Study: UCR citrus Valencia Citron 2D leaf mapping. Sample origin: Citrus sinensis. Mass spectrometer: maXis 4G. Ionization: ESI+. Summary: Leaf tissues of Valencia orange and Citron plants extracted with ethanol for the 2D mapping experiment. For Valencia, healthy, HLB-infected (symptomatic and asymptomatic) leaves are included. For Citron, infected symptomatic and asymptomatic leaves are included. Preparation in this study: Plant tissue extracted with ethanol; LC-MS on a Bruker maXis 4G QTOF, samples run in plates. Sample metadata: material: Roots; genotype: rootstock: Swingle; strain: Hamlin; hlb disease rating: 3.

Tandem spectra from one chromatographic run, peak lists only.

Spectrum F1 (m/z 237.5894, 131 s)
127.0331 / 27; 147.0450 / 4;
175.0376 / 18; 186.1069 / 21;
187.0401 / 8; 187.1051 / 2;
188.0463 / 2; 203.0711 / 100;
204.0748 / 16; 230.0954 / 59;
231.1007 / 5; 232.0932 / 3

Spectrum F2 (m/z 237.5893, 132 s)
127.0323 / 31; 128.0667 / 3;
154.0358 / 4; 158.0584 / 4;
174.9768 / 4; 175.0365 / 11;
176.0452 / 5; 177.0896 / 5;
185.0418 / 4; 185.0957 / 4;
186.1056 / 16; 187.0348 / 5;
203.0144 / 3; 203.0708 / 100;
204.0772 / 8; 230.0969 / 52;
231.1016 / 8; 232.0927 / 5

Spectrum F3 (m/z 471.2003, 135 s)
127.0388 / 12; 161.1084 / 10;
173.0928 / 12; 207.0690 / 26;
211.0753 / 12; 223.1456 / 15;
253.1577 / 13; 257.0809 / 15;
259.1041 / 16; 275.1471 / 11;
309.1864 / 13; 349.1440 / 13;
365.1741 / 30; 383.1903 / 18;
425.1994 / 24; 443.2088 / 12;
453.1894 / 28; 471.2010 / 100

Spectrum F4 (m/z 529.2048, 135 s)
128.1098 / 5; 146.0212 / 6;
201.1634 / 7; 207.0660 / 6;
219.1824 / 6; 223.0719 / 5;
289.0500 / 7; 412.1655 / 5;
415.1761 / 22; 416.1832 / 6;
430.1756 / 6; 462.1698 / 6;
463.1929 / 5; 467.2021 / 5;
485.2346 / 10; 511.1996 / 10;
527.2360 / 11; 529.2010 / 100

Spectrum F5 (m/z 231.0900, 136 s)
125.1015 / 51; 131.0350 / 64;
137.0282 / 81; 147.1181 / 47;
158.9926 / 85; 159.0431 / 66;
160.0492 / 100; 161.0905 / 57;
169.0691 / 72; 175.0292 / 92;
177.0114 / 96; 177.0553 / 64;
180.9830 / 53; 186.0462 / 55;
200.0817 / 70; 213.0250 / 62;
222.0845 / 70; 229.0973 / 60

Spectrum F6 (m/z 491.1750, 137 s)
85.0278 / 10; 129.0543 / 4;
147.0652 / 7; 165.0560 / 10;
183.0658 / 100; 184.0700 / 8;
207.0690 / 3; 285.1281 / 7;
299.1214 / 3; 317.1288 / 6;
329.1263 / 9; 345.1192 / 42;
346.1302 / 6; 443.1682 / 11;
461.1688 / 10; 462.1704 / 4;
489.2086 / 4; 491.1752 / 6

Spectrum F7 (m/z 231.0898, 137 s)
115.0066 / 19; 125.0879 / 21;
131.0520 / 37; 135.0675 / 20;
159.0477 / 31; 176.0372 / 14;
177.1280 / 16; 189.1629 / 17;
198.0578 / 14; 200.0444 / 17;
207.0192 / 16; 209.0704 / 21;
210.0587 / 18; 214.0617 / 23;
215.0701 / 14; 216.0699 / 16;
229.0828 / 16; 231.0920 / 100

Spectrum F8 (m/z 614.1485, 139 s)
130.0527 / 33; 149.0602 / 11;
175.0414 / 37; 177.0323 / 49;
205.0492 / 55; 206.0809 / 12;
209.0837 / 25; 211.0203 / 33;
229.0892 / 19; 265.0303 / 23;
289.0550 / 15; 306.0793 / 27;
340.0591 / 62; 410.1053 / 100;
411.1086 / 26; 485.1108 / 13;
539.1076 / 17; 614.1531 / 79

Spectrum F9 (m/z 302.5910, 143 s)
87.0449 / 11; 105.0331 / 20;
127.0403 / 9; 157.0404 / 9;
189.0107 / 11; 200.0559 / 9;
219.0090 / 15; 220.0481 / 27;
224.1081 / 16; 237.0314 / 20;
259.0942 / 14; 279.0431 / 11;
280.0632 / 11; 281.0778 / 16;
284.0736 / 51; 295.0492 / 12;
298.0783 / 31; 301.0681 / 100

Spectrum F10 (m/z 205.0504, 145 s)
91.0580 / 5; 111.0479 / 6;
119.0466 / 6; 119.0853 / 6;
121.0449 / 4; 123.1081 / 6;
134.0363 / 4; 148.0468 / 14;
149.0538 / 5; 158.0672 / 4;
161.0099 / 8; 162.0318 / 5;
175.0415 / 31; 176.0449 / 25;
190.0015 / 7; 191.0606 / 4;
203.0662 / 6; 205.0501 / 100

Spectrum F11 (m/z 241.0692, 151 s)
85.0637 / 9; 98.9753 / 9;
147.0357 / 13; 158.9980 / 9;
159.0446 / 11; 165.0620 / 12;
170.9617 / 11; 175.0379 / 10;
178.9699 / 11; 179.0750 / 10;
180.0431 / 14; 181.0465 / 22;
199.0651 / 16; 217.0925 / 12;
218.0639 / 11; 223.0589 / 12;
227.0735 / 12; 241.0727 / 100

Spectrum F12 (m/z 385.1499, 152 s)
99.0461 / 3; 121.0286 / 55;
139.0423 / 3; 161.0964 / 6;
179.0685 / 4; 205.0826 / 5;
223.0975 / 100; 224.1024 / 10;
241.1048 / 3; 246.0704 / 3;
265.0720 / 6; 306.0569 / 3;
335.0964 / 3; 365.3270 / 3;
367.1396 / 25; 368.1376 / 3;
371.0893 / 3; 385.1525 / 51

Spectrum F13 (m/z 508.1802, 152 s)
121.0291 / 8; 158.0616 / 8;
188.0708 / 30; 189.0753 / 5;
200.0685 / 4; 205.0867 / 4;
210.0897 / 11; 223.0975 / 37;
224.1005 / 5; 242.1184 / 62;
243.1218 / 9; 260.1274 / 35;
261.1337 / 6; 367.1326 / 4;
385.1487 / 16; 425.1410 / 28;
426.1512 / 6; 508.1808 / 100

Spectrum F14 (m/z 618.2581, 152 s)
121.0292 / 6; 145.0578 / 3;
189.0793 / 4; 190.0916 / 3;
216.1003 / 4; 222.0737 / 3;
223.0966 / 12; 232.1012 / 3;
234.1126 / 88; 235.1185 / 8;
245.0818 / 6; 246.0900 / 3;
540.8719 / 3; 600.2393 / 3;
615.1657 / 7; 616.2383 / 4;
616.3502 / 5; 618.2585 / 100

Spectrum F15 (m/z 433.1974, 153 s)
107.0494 / 3; 121.0663 / 5;
134.0603 / 100; 135.0645 / 10;
152.0781 / 3; 229.0878 / 3;
242.1201 / 3; 265.1044 / 3;
274.0784 / 4; 278.1078 / 5;
296.1098 / 20; 383.6818 / 3;
398.1681 / 3; 415.1909 / 7;
416.2005 / 4; 428.6596 / 3;
431.1479 / 4; 433.1964 / 44

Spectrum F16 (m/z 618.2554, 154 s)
163.0399 / 17; 191.0690 / 18;
207.0656 / 18; 234.1122 / 71;
245.0803 / 17; 406.1576 / 15;
486.1017 / 13; 517.1863 / 13;
518.1826 / 13; 564.1782 / 18;
574.1966 / 18; 591.1794 / 78;
592.1782 / 100; 593.1832 / 25;
615.1671 / 25; 615.2366 / 52;
616.1390 / 17; 618.2588 / 63

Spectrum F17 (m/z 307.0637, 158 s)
117.0691 / 15; 123.0445 / 14;
131.0501 / 32; 145.0670 / 16;
173.0587 / 31; 175.0448 / 21;
186.0374 / 16; 189.0543 / 100;
199.0419 / 13; 201.0571 / 46;
203.0342 / 13; 208.0652 / 20;
227.0722 / 14; 255.0668 / 15;
261.0602 / 95; 289.0540 / 92;
298.0716 / 15; 307.0626 / 87

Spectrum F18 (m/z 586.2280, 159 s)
119.0505 / 3; 159.0716 / 2;
173.0855 / 3; 174.0901 / 6;
175.0406 / 24; 177.0373 / 2;
200.1079 / 10; 207.0672 / 26;
208.0694 / 6; 218.1187 / 28;
219.1168 / 2; 289.0758 / 2;
329.0466 / 6; 380.1706 / 100;
381.1717 / 13; 382.1755 / 3;
398.1341 / 2; 586.2297 / 99

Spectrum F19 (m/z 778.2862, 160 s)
145.0620 / 21; 146.0638 / 4;
162.0241 / 4; 177.0336 / 5;
179.0492 / 9; 207.0661 / 5;
219.0458 / 6; 274.0993 / 4;
375.1786 / 7; 413.1957 / 7;
528.2035 / 8; 546.2202 / 4;
587.2383 / 6; 605.2547 / 6;
649.2515 / 14; 650.2454 / 5;
659.2623 / 4; 778.2854 / 100

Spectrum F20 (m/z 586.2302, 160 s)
147.0440 / 5; 167.0659 / 5;
174.0860 / 6; 175.0409 / 14;
203.0741 / 6; 207.0667 / 55;
218.1170 / 34; 262.0847 / 6;
329.0435 / 7; 336.1388 / 7;
365.1389 / 7; 367.0617 / 6;
380.1718 / 99; 381.1759 / 16;
423.1178 / 7; 451.7473 / 5;
486.7798 / 5; 586.2280 / 100

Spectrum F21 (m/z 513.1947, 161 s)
134.0600 / 24; 135.0636 / 4;
203.0698 / 8; 204.0760 / 4;
206.1194 / 3; 226.1512 / 3;
231.0486 / 3; 245.0835 / 16;
249.1133 / 3; 265.1461 / 3;
296.1183 / 15; 451.2132 / 3;
469.1998 / 17; 470.2217 / 8;
472.1813 / 3; 510.2017 / 7;
511.1948 / 30; 513.1950 / 100

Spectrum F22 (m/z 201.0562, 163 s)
123.0777 / 21; 135.0076 / 41;
144.0590 / 18; 147.0394 / 20;
154.9882 / 22; 157.1000 / 25;
163.0256 / 22; 169.0395 / 52;
175.0385 / 100; 176.9785 / 48;
177.9799 / 21; 180.0360 / 17;
184.1106 / 21; 197.0771 / 21

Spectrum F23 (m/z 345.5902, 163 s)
81.0306 / 35; 98.9734 / 32;
105.0339 / 82; 110.9737 / 25;
127.0378 / 25; 133.0628 / 24;
177.0633 / 27; 219.0144 / 64;
222.0706 / 24; 224.1092 / 33;
237.0312 / 100; 239.0421 / 26;
266.9729 / 24; 279.0399 / 85;
285.0735 / 32; 299.0794 / 24;
322.0843 / 27; 324.9949 / 31

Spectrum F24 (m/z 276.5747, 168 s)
119.0507 / 19; 124.9941 / 9;
143.0009 / 15; 147.0441 / 14;
161.0130 / 11; 175.0403 / 47;
179.0221 / 11; 185.0145 / 11;
203.0240 / 37; 207.0661 / 100;
208.0698 / 8; 213.0465 / 8;
221.0347 / 21; 222.0461 / 40;
231.0522 / 21; 256.0612 / 36;
263.0454 / 10; 265.0656 / 29

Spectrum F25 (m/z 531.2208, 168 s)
147.1175 / 3; 162.0561 / 10;
163.0565 / 4; 175.0386 / 8;
203.0708 / 4; 207.0658 / 19;
207.0989 / 3; 219.1776 / 3;
237.1212 / 3; 245.0863 / 4;
369.1198 / 5; 417.1852 / 22;
418.1937 / 4; 469.2218 / 5;
487.2330 / 11; 513.2162 / 6;
529.2086 / 6; 531.2213 / 100

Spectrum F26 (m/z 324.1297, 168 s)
113.9637 / 41; 134.9785 / 48;
147.1143 / 41; 176.0222 / 49;
187.1078 / 36; 203.0224 / 51;
207.0633 / 40; 208.0962 / 59;
217.1004 / 84; 241.0458 / 39;
241.0806 / 38; 271.1013 / 100;
281.0850 / 58; 282.0805 / 49;
283.1083 / 38; 292.0210 / 40;
292.1113 / 38; 299.0897 / 84

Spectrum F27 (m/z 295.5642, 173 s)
116.9848 / 9; 131.0508 / 13;
158.9964 / 10; 175.0407 / 38;
187.0419 / 12; 189.0547 / 42;
190.0576 / 10; 203.0694 / 34;
204.0757 / 15; 217.0853 / 10;
219.0200 / 10; 241.0557 / 19;
245.0836 / 64; 246.0869 / 10;
275.0491 / 21; 284.0572 / 94;
285.0610 / 10; 293.0617 / 100

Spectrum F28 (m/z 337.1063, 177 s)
89.0384 / 6; 131.0606 / 6;
136.0842 / 6; 146.0706 / 7;
156.0472 / 7; 169.1001 / 7;
175.0321 / 6; 219.0200 / 6;
246.8924 / 11; 247.0974 / 7;
258.0782 / 8; 272.9962 / 8;
299.0698 / 6; 312.9425 / 7;
317.9542 / 8; 330.8799 / 7;
331.0011 / 7; 337.1082 / 100

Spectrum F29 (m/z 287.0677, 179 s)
105.0317 / 3; 147.1093 / 3;
159.0006 / 3; 177.0056 / 7;
203.0717 / 5; 216.0534 / 14;
217.0608 / 3; 219.0351 / 4;
224.1035 / 10; 225.1115 / 5;
229.0853 / 4; 256.1306 / 4;
259.0733 / 55; 260.0760 / 8;
265.0721 / 3; 280.0620 / 4;
285.0882 / 3; 287.0665 / 100

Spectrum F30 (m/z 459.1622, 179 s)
85.0270 / 8; 117.0669 / 8;
147.1181 / 8; 158.0951 / 12;
159.1150 / 9; 161.1300 / 10;
177.1302 / 10; 179.1434 / 9;
221.0759 / 7; 231.0659 / 11;
232.0705 / 53; 296.0927 / 8;
313.2280 / 12; 351.0453 / 8;
403.1177 / 8; 403.1458 / 10;
457.1703 / 10; 459.1664 / 100

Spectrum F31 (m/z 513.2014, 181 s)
145.0643 / 2; 161.0593 / 1;
243.0982 / 2; 245.0833 / 3;
335.0807 / 1; 381.2082 / 2;
399.1794 / 12; 400.1827 / 4;
406.1759 / 1; 413.1964 / 1;
417.1886 / 6; 427.1625 / 4;
451.2140 / 4; 469.2232 / 14;
470.2239 / 3; 495.1975 / 9;
496.2013 / 2; 513.2081 / 100

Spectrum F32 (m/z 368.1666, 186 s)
105.0676 / 14; 121.1021 / 29;
127.0280 / 13; 173.0605 / 21;
192.0354 / 14; 207.0613 / 46;
230.0996 / 14; 263.0966 / 15;
273.1428 / 14; 341.1480 / 17;
350.1563 / 85; 351.1601 / 21;
355.1616 / 14; 358.9610 / 14;
359.1618 / 100; 359.6681 / 65;
366.1792 / 29; 368.1689 / 95

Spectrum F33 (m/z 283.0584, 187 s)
98.9716 / 10; 105.0400 / 14;
116.9870 / 15; 124.9896 / 8;
201.0767 / 8; 207.0776 / 8;
219.0154 / 15; 220.9997 / 13;
224.1057 / 21; 234.0231 / 10;
234.0669 / 8; 244.9827 / 9;
254.1624 / 9; 263.0040 / 19;
270.0697 / 9; 271.0216 / 12;
274.0584 / 8; 283.0570 / 100

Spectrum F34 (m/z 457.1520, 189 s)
189.0145 / 13; 203.0735 / 22;
232.0708 / 20; 237.0240 / 24;
243.0669 / 19; 245.0840 / 17;
246.1487 / 15; 367.1269 / 21;
379.1437 / 16; 386.0527 / 15;
396.1523 / 34; 398.0849 / 14;
409.1317 / 26; 414.8566 / 14;
435.1650 / 14; 455.1473 / 14;
455.1867 / 33; 457.1471 / 100

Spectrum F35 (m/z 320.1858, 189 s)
142.0646 / 21; 144.0821 / 12;
180.0831 / 21; 181.0879 / 59;
182.0964 / 31; 184.1133 / 13;
196.1143 / 19; 212.1071 / 47;
214.1232 / 100; 215.1272 / 19;
230.1173 / 16; 232.1323 / 26;
242.1137 / 27; 284.1655 / 9;
300.1587 / 12; 302.1745 / 41;
318.1740 / 18; 320.1884 / 57

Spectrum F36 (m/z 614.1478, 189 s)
130.0490 / 10; 131.0466 / 10;
177.0338 / 25; 189.0558 / 20;
201.0550 / 9; 231.0454 / 11;
247.0417 / 9; 249.0354 / 29;
258.0359 / 12; 273.0604 / 100;
274.0604 / 16; 289.0531 / 29;
306.0790 / 12; 307.0854 / 12;
451.1012 / 10; 521.1110 / 8;
580.1439 / 20; 614.1482 / 50

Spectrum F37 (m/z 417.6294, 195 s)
105.0342 / 55; 193.0404 / 31;
210.9957 / 31; 237.0043 / 38;
261.0276 / 51; 261.0783 / 30;
263.0592 / 47; 268.1034 / 31;
303.0408 / 33; 325.0833 / 36;
325.6576 / 43; 345.0540 / 64;
355.1595 / 71; 364.6737 / 34;
366.1098 / 100; 369.1500 / 34;
375.1064 / 63; 376.1082 / 34

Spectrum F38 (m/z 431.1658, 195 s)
105.0311 / 11; 145.0647 / 18;
147.0489 / 20; 153.0645 / 15;
173.1234 / 13; 183.1136 / 100;
184.1153 / 15; 215.1474 / 12;
216.1198 / 15; 252.1042 / 20;
267.1766 / 14; 300.0986 / 12;
335.1793 / 13; 353.1426 / 12;
395.2848 / 12; 411.0233 / 13;
412.1870 / 13; 431.1709 / 48

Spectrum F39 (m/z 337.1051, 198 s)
95.0534 / 8; 160.0945 / 8;
165.0394 / 10; 177.0757 / 8;
193.0733 / 9; 210.1439 / 7;
219.0648 / 8; 237.0434 / 8;
237.9491 / 7; 248.0774 / 8;
269.1086 / 7; 283.1376 / 9;
294.1053 / 12; 296.1226 / 8;
300.1377 / 7; 312.9293 / 14;
333.0556 / 7; 337.1026 / 100

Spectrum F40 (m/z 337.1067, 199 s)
95.0201 / 5; 102.0569 / 5;
109.1029 / 5; 164.0664 / 5;
193.0865 / 5; 201.1241 / 6;
207.0622 / 8; 233.0842 / 5;
250.0895 / 5; 252.0830 / 6;
259.0594 / 11; 260.9089 / 5;
280.1888 / 5; 312.9303 / 9;
315.8200 / 6; 323.1038 / 6;
335.2090 / 6; 337.1050 / 100

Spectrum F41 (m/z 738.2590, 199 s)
105.0343 / 14; 127.0404 / 3;
135.0451 / 3; 203.0763 / 3;
207.0657 / 4; 224.1085 / 100;
225.1103 / 15; 237.0742 / 5;
242.0737 / 3; 242.1186 / 60;
243.1210 / 8; 244.1002 / 3;
249.0651 / 3; 616.2202 / 3;
634.2101 / 6; 635.2209 / 4;
735.1980 / 3; 738.2527 / 5

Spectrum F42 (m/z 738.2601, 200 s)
105.0360 / 15; 127.0378 / 8;
145.0540 / 7; 207.0654 / 6;
213.0930 / 5; 224.1064 / 100;
225.1124 / 8; 242.1159 / 48;
305.3558 / 7; 375.1052 / 6;
521.1406 / 6; 553.1508 / 6;
646.2497 / 5; 661.2144 / 5;
735.2090 / 9; 735.3018 / 7;
736.2081 / 8; 738.2685 / 13

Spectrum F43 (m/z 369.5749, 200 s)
147.0487 / 9; 165.0175 / 6;
175.0393 / 16; 176.0409 / 9;
177.0098 / 7; 186.0166 / 6;
187.0374 / 7; 194.0176 / 7;
203.0705 / 100; 228.0751 / 7;
237.0295 / 9; 245.0806 / 30;
264.9940 / 6; 306.0011 / 21;
327.0663 / 10; 348.0020 / 15;
354.0919 / 7; 359.6719 / 6

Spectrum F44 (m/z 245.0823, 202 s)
115.0549 / 7; 131.0501 / 7;
142.0206 / 9; 155.0500 / 7;
181.0245 / 9; 187.0387 / 25;
189.0522 / 29; 193.0532 / 7;
199.0744 / 8; 203.0747 / 33;
210.0757 / 9; 212.0462 / 14;
217.0921 / 14; 219.0829 / 11;
221.0696 / 9; 227.0766 / 8;
230.0580 / 16; 245.0829 / 100

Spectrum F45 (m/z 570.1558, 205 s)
119.0515 / 18; 131.0513 / 11;
147.0427 / 33; 177.0332 / 44;
207.0692 / 12; 226.0537 / 44;
275.0503 / 46; 289.0521 / 10;
314.1377 / 23; 323.0914 / 11;
329.0664 / 15; 404.0967 / 100;
405.0981 / 31; 552.1469 / 74;
553.1471 / 25; 567.2408 / 19;
568.2584 / 10; 570.1609 / 15

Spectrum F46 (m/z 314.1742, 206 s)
105.0385 / 15; 115.0564 / 18;
146.0638 / 15; 149.0581 / 51;
171.0793 / 19; 177.0553 / 15;
183.0408 / 16; 189.0421 / 15;
199.1157 / 61; 215.0722 / 15;
225.1261 / 14; 236.0841 / 14;
257.0805 / 29; 268.0834 / 17;
282.0718 / 17; 294.9182 / 19;
312.1192 / 15; 312.1593 / 100

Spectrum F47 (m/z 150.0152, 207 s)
118.0047 / 8; 128.0187 / 10;
131.9982 / 8; 134.9814 / 11;
150.0146 / 100

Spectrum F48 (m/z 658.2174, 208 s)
371.1549 / 11; 389.1617 / 13;
390.1684 / 6; 423.1817 / 9;
441.1950 / 6; 449.1696 / 6;
467.1730 / 27; 485.1838 / 53;
486.1922 / 13; 563.2168 / 7;
589.1957 / 33; 590.1963 / 13;
607.2036 / 11; 608.2194 / 7;
617.1907 / 19; 618.1873 / 6;
635.2012 / 100; 636.2054 / 33

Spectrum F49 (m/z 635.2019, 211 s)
145.1101 / 17; 146.0439 / 25;
207.0648 / 25; 262.1508 / 50;
337.1112 / 17; 359.1648 / 21;
368.1665 / 32; 369.1675 / 18;
385.2124 / 17; 397.2318 / 16;
471.2291 / 62; 472.2349 / 24;
485.1909 / 34; 517.1805 / 16;
589.1888 / 48; 607.2114 / 23;
617.1998 / 21; 635.2015 / 100

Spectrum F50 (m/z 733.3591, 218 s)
169.1342 / 22; 197.1282 / 17;
354.6565 / 21; 355.1591 / 14;
367.6655 / 9; 376.6680 / 62;
377.1701 / 27; 377.6747 / 9;
664.3427 / 21; 665.3497 / 10;
692.3400 / 84; 693.3419 / 28;
696.3687 / 8; 708.3721 / 13;
714.3808 / 82; 715.3843 / 24;
716.3853 / 8; 733.3583 / 100

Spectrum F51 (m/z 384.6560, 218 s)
136.0760 / 20; 159.1018 / 12;
187.0433 / 18; 189.1223 / 10;
203.0347 / 18; 207.0699 / 10;
224.1177 / 17; 280.0949 / 10;
310.1343 / 16; 320.1346 / 10;
324.0450 / 10; 334.0793 / 11;
344.0662 / 12; 363.2032 / 20;
371.1959 / 14; 375.6549 / 14;
383.1047 / 31; 384.6541 / 100

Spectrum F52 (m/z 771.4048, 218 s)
147.1158 / 12; 169.1356 / 20;
197.1273 / 21; 207.0636 / 18;
208.0672 / 9; 213.0983 / 14;
224.1039 / 13; 294.1862 / 10;
355.1971 / 8; 360.1952 / 12;
369.1839 / 9; 376.6733 / 35;
377.1824 / 8; 557.2595 / 9;
575.2801 / 13; 694.3132 / 9;
753.3857 / 24; 771.4050 / 100

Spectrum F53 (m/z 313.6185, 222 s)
149.0613 / 100; 197.0726 / 23;
207.0990 / 23; 211.1072 / 33;
220.0973 / 43; 221.1048 / 33;
222.0885 / 50; 224.0817 / 25;
227.1494 / 27; 229.1003 / 43;
238.0974 / 28; 239.1093 / 23;
249.0311 / 23; 259.1111 / 32;
263.1006 / 55; 272.1037 / 26;
272.1306 / 24; 293.1104 / 38

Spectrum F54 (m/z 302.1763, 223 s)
124.9924 / 13; 183.0953 / 11;
209.9292 / 13; 212.1083 / 19;
214.1227 / 80; 223.0072 / 11;
242.1211 / 37; 256.1685 / 35;
261.0757 / 11; 266.1586 / 11;
266.2262 / 12; 271.0760 / 12;
273.0949 / 19; 274.0714 / 19;
280.9446 / 12; 281.0800 / 11;
284.1257 / 13; 284.1680 / 100

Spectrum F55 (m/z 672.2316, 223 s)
293.0818 / 13; 325.1061 / 17;
337.1072 / 26; 355.1138 / 25;
457.1960 / 19; 465.2282 / 13;
483.2310 / 15; 497.2499 / 15;
525.1771 / 13; 525.2426 / 100;
526.2444 / 37; 567.2748 / 22;
629.1614 / 13; 629.2560 / 67;
630.2559 / 33; 631.2053 / 15;
649.2192 / 18; 670.2825 / 13

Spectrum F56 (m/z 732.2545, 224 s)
395.1939 / 16; 409.2104 / 13;
413.1990 / 22; 419.1927 / 14;
437.2043 / 14; 455.2104 / 18;
457.1881 / 36; 471.2028 / 20;
481.1973 / 16; 499.2026 / 42;
603.2133 / 19; 647.2378 / 13;
663.2347 / 100; 664.2340 / 27;
681.2381 / 57; 682.2444 / 26;
691.2293 / 19; 709.2239 / 18

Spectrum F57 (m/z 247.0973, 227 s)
117.0712 / 4; 120.0473 / 6;
131.0501 / 39; 132.0527 / 4;
133.0616 / 5; 155.0574 / 4;
159.0072 / 9; 184.9662 / 6;
185.0983 / 3; 186.1063 / 4;
189.0235 / 11; 189.0558 / 100;
190.0616 / 11; 199.0954 / 4;
200.1029 / 5; 206.8832 / 4;
245.1214 / 3; 247.0951 / 55

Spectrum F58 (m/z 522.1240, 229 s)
231.0509 / 7; 245.0781 / 2;
259.0487 / 3; 267.0669 / 8;
274.0713 / 100; 275.0765 / 10;
277.1853 / 4; 403.1567 / 2;
520.1536 / 3; 522.1252 / 37

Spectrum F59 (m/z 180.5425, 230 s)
98.1114 / 8; 131.0420 / 7;
139.0280 / 6; 143.0811 / 6;
149.0319 / 7; 158.0339 / 6;
160.0281 / 18; 168.9918 / 6;
169.0361 / 100; 170.0429 / 6;
170.9652 / 5; 175.9822 / 4;
178.0403 / 75

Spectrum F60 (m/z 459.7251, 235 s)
215.1071 / 2; 234.0845 / 3;
267.1487 / 2; 312.1249 / 2;
313.1454 / 2; 315.6653 / 2;
318.1427 / 4; 326.1447 / 3;
353.6692 / 2; 360.6800 / 4;
383.1949 / 2; 384.1767 / 3;
389.1784 / 2; 445.7224 / 5;
446.2273 / 2; 451.2251 / 2;
457.1544 / 4; 459.7234 / 100
